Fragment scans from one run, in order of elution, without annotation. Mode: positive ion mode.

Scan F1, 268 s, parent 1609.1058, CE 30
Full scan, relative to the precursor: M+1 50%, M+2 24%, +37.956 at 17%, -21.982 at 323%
M/Z | rel. int. %
146.9817 | 100
802.5335 | 61
829.5484 | 49
645.4840 | 45
86.0963 | 43
828.5499 | 43
803.5374 | 42
619.4677 | 42
646.4885 | 41
620.4786 | 35
304.1940 | 32
304.2334 | 18
743.4561 | 15
198.0890 | 14
770.4864 | 13
710.8255 | 12
195.6846 | 12
175.6946 | 12
627.3005 | 11
617.8975 | 11
73.2388 | 11
542.1915 | 10
116.4764 | 10
133.7641 | 10
415.4700 | 10
96.3788 | 10
142.5668 | 10
97.7123 | 10

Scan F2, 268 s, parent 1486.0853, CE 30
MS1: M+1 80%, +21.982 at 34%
M/Z | rel. int. %
184.0733 | 100
86.0963 | 13
730.5312 | 9
756.5496 | 8
304.2197 | 7
124.9996 | 6

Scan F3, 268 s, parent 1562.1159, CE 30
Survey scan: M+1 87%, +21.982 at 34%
M/Z | rel. int. %
184.0734 | 100
86.0964 | 12
806.5688 | 8
756.5532 | 7
124.9997 | 6
1562.1323 | 4

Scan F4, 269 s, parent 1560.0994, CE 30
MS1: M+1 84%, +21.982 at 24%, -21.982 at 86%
M/Z | rel. int. %
184.0733 | 100
780.5533 | 24
86.0964 | 17
124.9999 | 7
1560.0872 | 7
146.9818 | 6
304.2079 | 4

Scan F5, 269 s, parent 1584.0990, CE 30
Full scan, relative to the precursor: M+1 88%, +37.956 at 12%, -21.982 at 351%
M/Z | rel. int. %
146.9816 | 100
645.4858 | 71
828.5510 | 64
778.5308 | 59
86.0962 | 48
595.4710 | 42
304.2179 | 29
719.4632 | 13
619.4708 | 11
184.0726 | 11
769.4713 | 10
671.5062 | 8
183.6574 | 8
460.1422 | 8
156.2660 | 7
105.0070 | 7
160.4483 | 7
122.9624 | 7
121.3361 | 6

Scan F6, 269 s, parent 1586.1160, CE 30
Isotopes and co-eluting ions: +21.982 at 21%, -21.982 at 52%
M/Z | rel. int. %
184.0733 | 100
780.5529 | 13
86.0964 | 12
806.5704 | 12
1586.1199 | 6
124.9997 | 5

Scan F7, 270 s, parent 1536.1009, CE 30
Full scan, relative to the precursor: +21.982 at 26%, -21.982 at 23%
M/Z | rel. int. %
184.0733 | 100
86.0964 | 11
756.5507 | 8
780.5521 | 8
124.9999 | 6
1536.0948 | 5

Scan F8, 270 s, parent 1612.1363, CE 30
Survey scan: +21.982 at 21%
M/Z | rel. int. %
184.0733 | 100
86.0964 | 14
807.5732 | 13
806.5672 | 11
185.0762 | 7
125.0002 | 5

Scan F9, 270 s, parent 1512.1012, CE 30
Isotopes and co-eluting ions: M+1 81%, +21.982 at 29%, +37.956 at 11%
M/Z | rel. int. %
184.0732 | 100
756.5527 | 29
86.0964 | 10
1512.1044 | 6
124.9998 | 5

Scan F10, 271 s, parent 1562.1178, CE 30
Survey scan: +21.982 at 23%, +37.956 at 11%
M/Z | rel. int. %
184.0733 | 100
806.5704 | 11
756.5526 | 11
86.0965 | 10
124.9997 | 6
1562.0996 | 5

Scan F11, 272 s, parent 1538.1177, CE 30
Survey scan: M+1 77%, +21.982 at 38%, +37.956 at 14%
M/Z | rel. int. %
184.0733 | 100
86.0965 | 12
756.5529 | 10
782.5733 | 9
304.2122 | 7
125.0001 | 6
1538.1021 | 4

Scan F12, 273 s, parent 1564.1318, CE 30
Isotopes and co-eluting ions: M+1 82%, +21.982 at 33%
M/Z | rel. int. %
184.0733 | 100
782.5692 | 14
86.0965 | 12
124.9998 | 6
1564.1241 | 5

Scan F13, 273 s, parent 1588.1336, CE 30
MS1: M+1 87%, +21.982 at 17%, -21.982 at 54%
M/Z | rel. int. %
184.0733 | 100
86.0965 | 12
806.5660 | 9
782.5690 | 9
124.9998 | 6
1588.1158 | 4

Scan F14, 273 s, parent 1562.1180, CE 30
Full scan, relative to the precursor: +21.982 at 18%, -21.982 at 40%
M/Z | rel. int. %
184.0733 | 100
86.0964 | 14
125.0000 | 6
780.5502 | 5
304.2110 | 5
782.5558 | 5
1562.0966 | 4

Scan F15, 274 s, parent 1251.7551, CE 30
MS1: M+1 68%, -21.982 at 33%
M/Z | rel. int. %
1251.7534 | 100
886.6224 | 49
1048.6743 | 10
304.1943 | 7
304.2336 | 3
388.1209 | 3
724.5758 | 2
712.1896 | 2
139.0788 | 2
248.9470 | 2

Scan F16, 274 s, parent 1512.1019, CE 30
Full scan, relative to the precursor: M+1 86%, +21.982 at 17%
M/Z | rel. int. %
184.0733 | 100
782.5682 | 10
86.0965 | 10
730.5361 | 7
124.9999 | 5
304.2004 | 4

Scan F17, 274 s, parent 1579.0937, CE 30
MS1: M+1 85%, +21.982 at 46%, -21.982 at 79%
M/Z | rel. int. %
804.5543 | 100
146.9816 | 65
621.4828 | 56
745.4751 | 32
86.0963 | 15
304.2284 | 15
304.1913 | 15
184.0732 | 11
110.3043 | 10
1155.0071 | 9
946.3064 | 9
156.9498 | 8
694.4441 | 8
178.8304 | 8
108.7234 | 8

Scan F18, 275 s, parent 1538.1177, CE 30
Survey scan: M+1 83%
M/Z | rel. int. %
184.0734 | 100
86.0966 | 14
756.5468 | 7
782.5627 | 7
304.2003 | 6
124.9999 | 6

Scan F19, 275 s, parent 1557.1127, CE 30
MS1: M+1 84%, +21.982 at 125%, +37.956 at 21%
M/Z | rel. int. %
184.0733 | 100
304.2129 | 19
86.0964 | 8
782.5660 | 6
1357.6156 | 4
273.6717 | 4
467.1144 | 4
1095.4785 | 4
973.0265 | 4
83.1034 | 4

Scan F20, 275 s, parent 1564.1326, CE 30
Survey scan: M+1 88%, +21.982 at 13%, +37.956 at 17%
M/Z | rel. int. %
184.0734 | 100
782.5686 | 17
86.0964 | 10
124.9999 | 6
1564.1287 | 5

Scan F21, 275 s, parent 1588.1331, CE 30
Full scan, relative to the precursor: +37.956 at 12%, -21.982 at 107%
M/Z | rel. int. %
184.0735 | 100
86.0963 | 9
806.5650 | 6
782.5664 | 6
304.2185 | 6

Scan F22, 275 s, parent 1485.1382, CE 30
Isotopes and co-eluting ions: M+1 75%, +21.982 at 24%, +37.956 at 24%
M/Z | rel. int. %
184.0734 | 100
86.0965 | 11
782.5683 | 8
124.9998 | 6
703.5748 | 5
1485.1251 | 3

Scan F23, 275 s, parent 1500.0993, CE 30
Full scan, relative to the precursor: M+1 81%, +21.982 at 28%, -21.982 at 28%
M/Z | rel. int. %
725.5568 | 100
542.4906 | 80
666.4825 | 64
184.0734 | 59
86.0965 | 28
146.9819 | 25
304.2223 | 6
725.4130 | 4
542.3998 | 3

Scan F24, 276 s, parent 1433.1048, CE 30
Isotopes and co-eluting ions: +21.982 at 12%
M/Z | rel. int. %
184.0733 | 100
86.0964 | 10
730.5377 | 7
124.9998 | 6
703.5741 | 5
1433.1060 | 3

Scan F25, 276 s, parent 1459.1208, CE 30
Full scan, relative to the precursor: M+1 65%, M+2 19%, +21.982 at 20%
M/Z | rel. int. %
184.0733 | 100
86.0964 | 10
756.5529 | 6
124.9998 | 6
703.5737 | 5

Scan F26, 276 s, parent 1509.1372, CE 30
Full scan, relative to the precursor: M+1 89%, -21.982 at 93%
M/Z | rel. int. %
184.0734 | 100
86.0965 | 11
806.5703 | 8
703.5742 | 4
124.9998 | 4

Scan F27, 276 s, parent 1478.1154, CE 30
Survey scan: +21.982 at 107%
M/Z | rel. int. %
184.0734 | 100
86.0965 | 10
703.5696 | 7
304.2285 | 4

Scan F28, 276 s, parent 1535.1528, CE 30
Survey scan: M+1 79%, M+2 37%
M/Z | rel. int. %
184.0734 | 100
86.0965 | 11
832.5826 | 9
124.9998 | 6
703.5738 | 6

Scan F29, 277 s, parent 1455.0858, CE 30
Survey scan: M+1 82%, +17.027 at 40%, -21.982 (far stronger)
M/Z | rel. int. %
725.5562 | 100
542.4902 | 93
666.4827 | 75
86.0965 | 55
146.9819 | 51
752.5183 | 45
184.0733 | 30
569.4539 | 30
693.4444 | 16
1455.0786 | 13
304.2242 | 6
71.0732 | 6
198.0895 | 6
726.5643 | 5
547.4692 | 5
667.4909 | 5
543.4924 | 5
710.7947 | 4
520.5049 | 4
502.4971 | 3
504.5861 | 3
139.0031 | 3

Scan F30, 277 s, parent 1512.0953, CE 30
M/Z | rel. int. %
184.0735 | 100
756.5526 | 14
86.0964 | 12
1512.1046 | 5
125.0000 | 5
782.5696 | 4
730.5451 | 4

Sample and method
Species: Homo sapiens
MS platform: Thermo Q Exactive HF hybrid Orbitrap
Method: reversed phase C18, positive mode
Treatment: fatty acid supplementation
Time: 12 days
Genotype: HADHA mutant
Material: iPSC-derived cardiomyocytes
Mass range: highmz
Study: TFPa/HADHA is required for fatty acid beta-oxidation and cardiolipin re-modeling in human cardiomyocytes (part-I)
